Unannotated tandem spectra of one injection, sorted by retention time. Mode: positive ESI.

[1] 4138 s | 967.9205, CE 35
959.6902  42; 843.1010  86; 750.2106  53; 677.0270  48; 674.4852  38; 614.2618  100; 612.6486  64; 610.5678  49; 561.1946  49; 560.3230  37; 519.2114  70; 517.7178  74; 516.9763  69; 460.6985  37

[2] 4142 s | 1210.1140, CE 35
1125.8765  25; 1120.6021  100; 964.8380  27; 959.6802  71; 881.1996  35; 614.7443  62; 564.7050  23; 563.8429  41; 549.9763  23; 517.6014  20; 516.9728  38; 490.1087  23; 490.0175  24; 425.2794  40

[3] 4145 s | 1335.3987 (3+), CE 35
1842.7067  32; 1690.0732  30; 1127.6489  41; 1122.3804  36; 967.4327  44; 959.6846  40; 921.3908  30; 614.2703  100; 563.8359  24; 561.2004  52; 560.3193  26; 517.7220  25; 516.9783  37; 460.7062  36

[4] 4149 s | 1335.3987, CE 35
1127.6455  50; 1124.1127  76; 1120.6178  68; 967.4279  100; 962.2498  86; 847.0765  59; 747.0934  41; 612.6485  73; 610.5798  39; 562.9572  97; 561.2009  75; 560.3231  51; 460.7100  37; 425.2769  44

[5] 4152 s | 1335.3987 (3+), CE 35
1842.7538  64; 1127.6416  65; 1124.1217  62; 750.2111  100; 747.0945  69; 614.2733  76; 612.6524  79; 610.5715  42; 562.0790  46; 560.3237  64; 519.2147  57; 483.7228  43; 481.1394  77; 425.2738  43

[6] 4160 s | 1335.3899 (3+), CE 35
1842.6984  36; 1382.0488  28; 1124.1208  45; 1120.6237  50; 1105.6422  38; 964.8287  58; 921.3840  33; 673.2198  33; 614.2659  100; 612.6540  32; 560.3256  42; 483.7224  37; 480.4979  30; 460.7041  33

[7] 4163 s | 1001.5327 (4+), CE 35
1842.8781  42; 1127.6259  63; 1124.1254  62; 964.8307  100; 962.2556  76; 959.6865  34; 612.6536  71; 562.0740  34; 560.3273  73; 519.2153  86; 517.7161  38; 516.9760  36; 481.1387  51; 425.2920  51

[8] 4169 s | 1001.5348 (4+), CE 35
1539.7097  45; 1127.6549  62; 1124.1147  77; 966.1252  36; 957.1046  37; 843.1030  100; 677.0283  54; 675.7532  45; 614.7416  57; 612.6471  51; 562.9567  93; 517.7185  98; 516.9777  70; 460.7080  51

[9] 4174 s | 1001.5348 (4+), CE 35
1682.1908  21; 1127.6473  55; 1122.3867  39; 959.6951  38; 847.0646  28; 675.7641  30; 614.3024  100; 613.6972  29; 563.8358  25; 560.3231  41; 517.7189  28; 516.9760  48; 483.7265  23; 481.1364  35

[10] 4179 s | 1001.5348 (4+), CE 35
1382.1075  40; 1215.1575  27; 1166.0051  31; 1122.3793  71; 964.8375  45; 959.6911  75; 840.4430  52; 840.1503  29; 614.7408  51; 610.5729  35; 562.0748  47; 561.1978  56; 519.2145  100; 460.7287  42

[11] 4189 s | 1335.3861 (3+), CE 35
1842.7484  56; 1127.6312  62; 1122.3622  82; 962.2421  63; 846.0720  44; 750.2072  51; 614.7430  78; 612.6474  74; 563.8365  51; 561.1985  71; 560.3253  49; 519.2158  49; 517.7197  100; 516.9765  45

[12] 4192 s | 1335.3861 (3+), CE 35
1682.2179  57; 1127.6573  62; 1124.1165  77; 962.2454  100; 959.6871  50; 846.0694  43; 845.0820  44; 839.1758  42; 612.6509  56; 562.9557  95; 560.3257  67; 519.5890  44; 519.2139  62; 516.9774  79

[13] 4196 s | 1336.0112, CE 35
1127.6385  73; 1124.1180  72; 1105.6869  51; 962.2496  57; 846.0721  50; 747.0943  58; 677.0193  68; 614.7409  95; 562.9557  100; 519.2177  68; 517.7216  66; 516.9766  66; 483.7265  35; 479.8523  40

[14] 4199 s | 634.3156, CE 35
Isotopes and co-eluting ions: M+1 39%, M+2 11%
612.6484  33; 563.8356  14; 562.9551  29; 560.3255  22; 519.5964  14; 519.2162  31; 517.7223  20; 516.9746  29; 506.2753  19; 505.2747  100; 483.7261  14; 481.1386  16; 402.2487  17; 359.2045  52

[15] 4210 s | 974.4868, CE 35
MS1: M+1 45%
967.4208  38; 812.4378  100; 750.2120  23; 683.3980  33; 677.0274  26; 665.3879  61; 614.7430  38; 614.3031  57; 610.5637  24; 562.9570  40; 519.2145  31; 517.7220  21; 483.7281  23; 481.1367  21

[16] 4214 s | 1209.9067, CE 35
1127.6532  58; 1122.3832  91; 959.6879  70; 750.2088  87; 675.7496  85; 614.7407  93; 614.3057  100; 610.5716  67; 562.9570  85; 561.1960  62; 560.3235  63; 516.9772  89; 450.5093  61; 425.2919  63

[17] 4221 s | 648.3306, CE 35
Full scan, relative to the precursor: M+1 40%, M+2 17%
614.7451  14; 573.3017  7; 562.0756  9; 561.1951  9; 519.2906  100; 517.7205  13; 516.9749  9; 483.7275  7; 481.1359  6; 416.2614  17; 399.2358  6; 373.2200  69; 327.1019  7; 223.0793  18

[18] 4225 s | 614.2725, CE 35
610.5674  40; 563.8392  40; 562.9624  36; 560.3256  62; 520.3394  37; 519.2158  87; 517.7197  100; 508.8658  23; 483.7247  25; 482.1022  35; 481.1346  60; 479.8517  30; 447.7864  25; 327.7284  25

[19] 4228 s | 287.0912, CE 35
203.0339  100

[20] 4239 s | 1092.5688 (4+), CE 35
1860.6147  22; 1354.0048  22; 1105.6984  34; 967.4223  38; 962.2455  47; 677.0267  30; 675.7553  28; 671.9640  22; 614.7452  43; 614.2900  100; 560.3228  41; 518.4631  26; 516.9764  36; 368.5783  21

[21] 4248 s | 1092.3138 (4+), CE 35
1682.1533  46; 1120.6293  68; 1105.6907  61; 962.2399  68; 846.0807  42; 839.1652  56; 747.0887  43; 614.7422  67; 614.2607  46; 562.9564  100; 520.7185  41; 519.2141  42; 517.7189  90; 368.5743  52

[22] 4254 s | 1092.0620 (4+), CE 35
1682.1655  33; 1127.6597  39; 1124.1154  38; 1105.6771  42; 846.0861  44; 839.1701  51; 750.2123  74; 677.0364  33; 671.9713  30; 614.7419  50; 614.3115  37; 614.2407  43; 562.9559  92; 517.7198  100

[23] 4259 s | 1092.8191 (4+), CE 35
1842.7494  73; 1690.1097  61; 1382.1183  88; 1348.9124  56; 962.2575  91; 959.6828  84; 841.1290  59; 677.0288  84; 614.7438  94; 614.3045  100; 563.8336  69; 518.4638  71; 516.9716  69; 368.5765  84

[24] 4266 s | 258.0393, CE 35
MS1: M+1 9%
251.0102  100; 246.0528  26; 239.1831  93; 229.0834  26; 196.8393  26; 188.9758  26; 179.1797  36; 163.8703  23; 160.9505  19; 123.8445  22; 104.8907  18; 91.1221  17; 65.9899  19; 64.9388  17

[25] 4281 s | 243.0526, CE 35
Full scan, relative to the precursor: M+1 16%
203.0030  56; 193.1857  42; 193.1706  60; 156.0674  61; 154.0606  100; 143.8930  45; 143.8730  73; 136.8964  42; 87.0993  85; 78.0655  64; 76.9891  58; 75.8822  42; 70.9657  48; 55.0103  73

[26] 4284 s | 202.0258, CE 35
202.0258  100; 174.0310  90; 146.0361  4

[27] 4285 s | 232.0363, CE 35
217.0131  100; 176.0425  2

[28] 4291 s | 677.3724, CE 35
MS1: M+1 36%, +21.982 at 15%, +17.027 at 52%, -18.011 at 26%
614.7411  47; 614.3080  100; 562.9570  49; 562.0789  49; 560.7629  18; 519.5918  20; 519.2163  49; 517.3480  20; 516.9756  41; 502.5583  15; 483.7289  19; 479.8506  28; 436.1936  17; 425.2948  34

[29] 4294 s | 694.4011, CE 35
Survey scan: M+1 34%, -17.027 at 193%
677.0252  58; 675.7519  67; 671.9751  35; 562.9568  100; 562.0754  67; 561.2016  82; 519.5846  37; 519.2151  42; 518.8403  38; 480.4990  38; 479.8578  40; 450.5010  31; 425.2809  43; 327.7263  34

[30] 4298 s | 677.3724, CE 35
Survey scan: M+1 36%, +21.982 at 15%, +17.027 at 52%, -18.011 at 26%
675.7522  51; 614.7429  67; 614.2861  100; 563.8456  24; 562.9562  40; 562.5171  20; 562.0735  24; 559.4532  26; 556.7482  23; 520.7105  19; 518.4670  37; 480.4943  15; 423.0463  22; 413.7914  17

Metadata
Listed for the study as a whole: Petroselinum crispum, blank sample
Acquired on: LTQ-FT (Thermo Fisher Scientific)
Sample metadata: treatment: cultivation shelf grown; tissue: shoot; cultivar: Paramount; organism: Petroselinum crispum
Data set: LC-MS analysis of parsley
Repository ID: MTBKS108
